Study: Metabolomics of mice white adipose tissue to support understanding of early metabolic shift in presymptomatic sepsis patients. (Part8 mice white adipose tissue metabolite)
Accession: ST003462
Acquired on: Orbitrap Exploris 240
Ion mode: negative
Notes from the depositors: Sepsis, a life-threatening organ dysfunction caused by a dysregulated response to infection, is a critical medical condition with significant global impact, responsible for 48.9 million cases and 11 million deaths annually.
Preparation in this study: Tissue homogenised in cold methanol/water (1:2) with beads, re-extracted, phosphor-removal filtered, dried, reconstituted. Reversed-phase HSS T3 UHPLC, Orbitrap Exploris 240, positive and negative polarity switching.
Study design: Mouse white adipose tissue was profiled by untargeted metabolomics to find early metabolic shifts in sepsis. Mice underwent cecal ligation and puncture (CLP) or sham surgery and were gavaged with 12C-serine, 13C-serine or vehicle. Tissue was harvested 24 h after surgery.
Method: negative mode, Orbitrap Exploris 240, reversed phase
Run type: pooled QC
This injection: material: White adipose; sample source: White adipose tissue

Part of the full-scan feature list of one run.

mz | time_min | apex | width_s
308.989 | 5.80 | 3.0e5 | 3
258.146 | 5.80 | 2.9e5 | 3
317.020 | 5.80 | 2.4e5 | 3
135.902 | 5.87 | 1.5e6 | 68
201.124 | 5.87 | 7.8e5 | 3
100.934 | 5.87 | 3.4e5 | 6
207.931 | 5.87 | 2.8e5 | 41
129.936 | 5.87 | 2.5e5 | 6
197.902 | 5.87 | 2.4e5 | 36
231.135 | 5.89 | 4.3e5 | 3
239.903 | 5.89 | 2.2e5 | 84
172.991 | 5.96 | 2.4e6 | 3
259.130 | 5.98 | 6.5e5 | 3
868.413 | 6.00 | 2.8e5 | 3
582.191 | 6.04 | 3.1e5 | 3
703.832 | 6.08 | 4.5e5 | 3
251.104 | 6.08 | 2.5e5 | 3
212.002 | 6.11 | 4.5e5 | 3
229.156 | 6.12 | 3.8e5 | 3
68.996 | 6.15 | 1.0e6 | 31
128.878 | 6.17 | 2.4e5 | 87
235.109 | 6.20 | 4.8e5 | 3
265.119 | 6.20 | 4.0e5 | 3
160.842 | 6.24 | 5.2e5 | 82
170.871 | 6.24 | 3.7e5 | 87
126.881 | 6.24 | 3.5e5 | 38
183.848 | 6.24 | 2.2e5 | 62
172.868 | 6.24 | 2.2e5 | 87
293.114 | 6.27 | 3.5e5 | 3
68.996 | 6.30 | 9.5e5 | 6
291.885 | 6.30 | 3.8e5 | 3
282.989 | 6.30 | 2.2e5 | 4
311.943 | 6.31 | 9.7e5 | 4
301.914 | 6.31 | 9.0e5 | 4
229.156 | 6.32 | 1.6e6 | 3
374.078 | 6.32 | 4.2e5 | 3
364.049 | 6.32 | 3.9e5 | 3
68.996 | 6.38 | 1.0e6 | 5
391.116 | 6.42 | 1.7e6 | 3
277.123 | 6.42 | 1.0e6 | 3
313.100 | 6.42 | 5.6e5 | 3
340.118 | 6.42 | 5.0e5 | 3
366.011 | 6.42 | 4.1e5 | 3
376.040 | 6.42 | 2.1e5 | 3
293.151 | 6.46 | 5.0e5 | 3
136.910 | 6.48 | 4.0e5 | 103
243.171 | 6.49 | 2.4e5 | 3
261.128 | 6.51 | 2.9e5 | 3
230.997 | 6.53 | 1.5e6 | 3
263.140 | 6.53 | 1.3e6 | 3
408.063 | 6.53 | 3.4e5 | 3
398.034 | 6.53 | 2.6e5 | 3
68.996 | 6.59 | 1.2e6 | 11
327.135 | 6.59 | 2.4e5 | 3
243.171 | 6.60 | 7.5e5 | 3
187.007 | 6.60 | 2.9e5 | 3
388.094 | 6.60 | 2.4e5 | 3
167.928 | 6.60 | 2.2e5 | 100
100.934 | 6.61 | 5.2e5 | 6
211.918 | 6.65 | 3.8e5 | 101
102.949 | 6.65 | 3.3e5 | 23
243.171 | 6.69 | 5.5e5 | 3
277.156 | 6.78 | 5.8e5 | 3
328.224 | 6.82 | 2.5e5 | 3
186.114 | 6.85 | 6.4e5 | 3
68.996 | 6.86 | 1.3e6 | 18
277.156 | 6.86 | 9.2e5 | 4
422.078 | 6.86 | 2.3e5 | 3
357.128 | 6.91 | 2.3e5 | 3
68.996 | 6.93 | 1.3e6 | 5
348.193 | 6.93 | 6.0e5 | 3
171.066 | 7.00 | 4.5e5 | 3
342.240 | 7.00 | 3.6e5 | 3
173.082 | 7.02 | 7.5e5 | 3
244.985 | 7.03 | 3.2e5 | 4
102.949 | 7.03 | 3.0e5 | 26
125.873 | 7.06 | 3.7e5 | 7
100.934 | 7.10 | 9.0e5 | 10
261.134 | 7.11 | 4.0e5 | 3
227.093 | 7.11 | 3.1e5 | 3
125.873 | 7.18 | 3.9e5 | 8
239.093 | 7.19 | 3.8e5 | 3
68.996 | 7.20 | 1.3e6 | 5
298.943 | 7.25 | 6.8e6 | 3
138.020 | 7.25 | 9.4e5 | 4
211.098 | 7.25 | 3.1e5 | 4
611.414 | 7.27 | 2.6e5 | 3
309.963 | 7.28 | 7.2e5 | 4
299.935 | 7.28 | 3.6e5 | 3
187.098 | 7.29 | 5.2e6 | 3
223.028 | 7.29 | 2.9e6 | 3
241.039 | 7.29 | 1.0e6 | 3
224.027 | 7.29 | 3.8e5 | 3
225.025 | 7.29 | 3.2e5 | 3
339.956 | 7.30 | 6.2e5 | 4
68.996 | 7.32 | 1.2e6 | 6
171.103 | 7.33 | 9.9e5 | 3
214.145 | 7.37 | 2.4e5 | 3
299.026 | 7.38 | 4.4e5 | 3
412.207 | 7.39 | 1.3e6 | 3
361.209 | 7.39 | 9.8e5 | 3
344.219 | 7.39 | 8.2e5 | 3
298.214 | 7.39 | 5.4e5 | 3
334.190 | 7.39 | 4.8e5 | 3
253.192 | 7.39 | 3.0e5 | 3
236.096 | 7.40 | 2.6e5 | 3
223.028 | 7.41 | 1.8e6 | 3
68.996 | 7.41 | 1.4e6 | 8
385.961 | 7.41 | 1.1e6 | 3
241.039 | 7.41 | 4.3e5 | 3
375.933 | 7.41 | 3.5e5 | 3
224.027 | 7.41 | 2.4e5 | 3
100.934 | 7.45 | 1.2e6 | 11
309.101 | 7.45 | 3.5e5 | 3
145.931 | 7.46 | 9.0e5 | 29
100.934 | 7.51 | 1.0e6 | 5
201.113 | 7.51 | 4.1e5 | 3
228.161 | 7.57 | 2.2e5 | 3
250.976 | 7.60 | 3.0e5 | 3
309.102 | 7.64 | 2.6e5 | 3
215.129 | 7.69 | 3.7e5 | 3
242.176 | 7.73 | 1.9e6 | 3
387.099 | 7.73 | 2.4e5 | 3
413.975 | 7.74 | 2.8e6 | 3
68.996 | 7.74 | 1.5e6 | 25
297.047 | 7.74 | 1.1e6 | 3
403.946 | 7.74 | 7.8e5 | 3
298.047 | 7.74 | 2.3e5 | 3
426.952 | 7.74 | 2.3e5 | 3
100.934 | 7.78 | 1.6e6 | 3
459.980 | 7.80 | 4.2e5 | 3
383.982 | 7.83 | 1.3e7 | 3
373.953 | 7.83 | 5.5e6 | 3
396.960 | 7.83 | 1.3e6 | 3
381.987 | 7.83 | 8.0e5 | 3
451.970 | 7.83 | 5.3e5 | 3
363.924 | 7.83 | 3.6e5 | 3
371.958 | 7.83 | 3.3e5 | 3
355.028 | 7.83 | 3.1e5 | 3
370.003 | 7.83 | 2.9e5 | 3
400.972 | 7.83 | 2.6e5 | 3
365.921 | 7.83 | 2.5e5 | 3
447.980 | 7.83 | 2.4e5 | 3
377.947 | 7.83 | 2.3e5 | 3
427.989 | 7.83 | 2.3e5 | 3
100.934 | 7.84 | 1.7e6 | 9
394.889 | 7.86 | 4.5e5 | 85
488.238 | 7.92 | 3.6e5 | 3
540.822 | 7.93 | 2.8e5 | 86
173.926 | 7.94 | 4.3e5 | 76
100.934 | 7.97 | 9.3e5 | 4
293.176 | 7.97 | 6.5e5 | 3
438.099 | 7.97 | 2.4e5 | 3
428.070 | 7.97 | 2.3e5 | 3
203.906 | 7.98 | 3.2e5 | 77
207.139 | 8.02 | 9.7e5 | 3
239.129 | 8.02 | 3.1e5 | 3
331.249 | 8.03 | 3.2e5 | 3
473.996 | 8.04 | 3.4e5 | 7
472.834 | 8.05 | 5.8e5 | 80
429.988 | 8.05 | 4.6e5 | 3
419.959 | 8.05 | 3.4e5 | 3
258.916 | 8.08 | 3.9e5 | 86
618.764 | 8.08 | 2.2e5 | 80
100.934 | 8.10 | 1.7e6 | 7
390.044 | 8.12 | 4.2e5 | 3
380.015 | 8.12 | 3.1e5 | 3
346.054 | 8.13 | 3.3e5 | 4
336.026 | 8.13 | 3.0e5 | 4
68.996 | 8.14 | 1.2e6 | 7
411.306 | 8.14 | 2.4e5 | 3
476.776 | 8.16 | 2.3e5 | 80
289.934 | 8.20 | 2.2e5 | 56
194.082 | 8.24 | 3.2e5 | 3
68.996 | 8.25 | 1.2e6 | 10
100.934 | 8.27 | 1.7e6 | 9
144.923 | 8.27 | 6.4e5 | 72
458.001 | 8.28 | 5.5e6 | 3
145.931 | 8.28 | 2.2e6 | 72
447.972 | 8.28 | 1.9e6 | 3
470.979 | 8.28 | 4.4e5 | 3
456.006 | 8.28 | 2.9e5 | 3
525.989 | 8.28 | 2.7e5 | 3
336.859 | 8.29 | 1.0e6 | 82
180.900 | 8.29 | 5.2e5 | 86
338.859 | 8.29 | 3.1e5 | 86
320.886 | 8.29 | 3.0e5 | 66
307.856 | 8.29 | 2.7e5 | 76
326.830 | 8.30 | 3.8e5 | 74
193.877 | 8.30 | 2.3e5 | 70
167.928 | 8.36 | 6.7e5 | 64
177.957 | 8.38 | 7.4e5 | 72
213.915 | 8.38 | 4.2e5 | 64
343.260 | 8.41 | 2.8e5 | 3
235.926 | 8.42 | 2.2e6 | 73
100.934 | 8.42 | 1.6e6 | 20
221.947 | 8.42 | 1.6e6 | 72
326.903 | 8.44 | 4.2e5 | 89
239.067 | 8.48 | 3.3e5 | 3
135.902 | 8.51 | 2.3e6 | 65
